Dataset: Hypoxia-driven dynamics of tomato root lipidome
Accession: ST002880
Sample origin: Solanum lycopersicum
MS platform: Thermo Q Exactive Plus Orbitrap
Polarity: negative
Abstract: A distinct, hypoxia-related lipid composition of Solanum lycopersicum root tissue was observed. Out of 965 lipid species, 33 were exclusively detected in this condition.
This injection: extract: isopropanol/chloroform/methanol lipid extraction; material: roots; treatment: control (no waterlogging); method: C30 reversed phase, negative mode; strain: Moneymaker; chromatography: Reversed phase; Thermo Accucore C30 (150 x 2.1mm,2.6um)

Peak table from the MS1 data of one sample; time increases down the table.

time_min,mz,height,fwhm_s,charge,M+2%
16.91,138.0184,1.2e5,195,1,-
16.91,131.0700,9.5e4,27,-,-
16.92,187.0967,4.1e5,16,1,-
16.92,145.0494,3.4e5,26,1,-
16.92,173.0810,2.7e5,12,1,-
16.92,293.1759,2.1e5,12,1,-
16.92,271.0160,1.3e5,74,-,-
16.92,261.9141,9.3e4,17,-,-
16.92,145.0858,8.6e4,52,-,-
16.92,749.4998,7.8e4,13,1,-
16.92,280.8983,6.8e4,10,-,-
16.92,116.0339,6.0e4,6,-,-
16.92,117.0543,5.9e4,53,-,-
16.92,199.0969,5.7e4,6,-,-
16.94,928.6345,2.7e5,8,1,16
16.94,113.9248,2.5e5,6,-,-
16.94,681.5120,1.4e5,10,1,13
16.94,197.9624,1.0e5,40,-,-
16.94,342.8549,8.2e4,16,-,-
16.94,294.9502,8.0e4,32,-,-
16.95,974.6241,2.4e5,13,1,29
16.95,117.9177,1.5e5,9,-,-
16.96,136.8904,1.9e5,15,-,-
16.96,135.8935,7.7e4,15,-,-
16.96,212.8490,7.4e4,29,-,-
16.97,637.5051,7.2e4,7,1,-
16.99,116.9196,4.7e5,4,-,-
17.00,113.9248,2.4e5,5,-,-
17.00,877.6371,8.1e4,10,1,-
17.00,148.9176,6.0e4,32,-,-
17.00,850.6178,5.7e4,7,1,-
17.06,113.9248,2.4e5,2,-,-
17.06,209.8492,5.8e4,29,-,-
17.07,933.6785,4.9e5,10,1,-
17.07,113.9875,4.8e5,2,-,-
17.07,113.0229,2.0e5,5,-,-
17.07,714.5071,1.6e5,11,1,13
17.07,158.9897,8.0e4,3,-,-
17.11,158.9897,9.5e4,3,-,-
17.12,113.9248,2.2e5,4,-,-
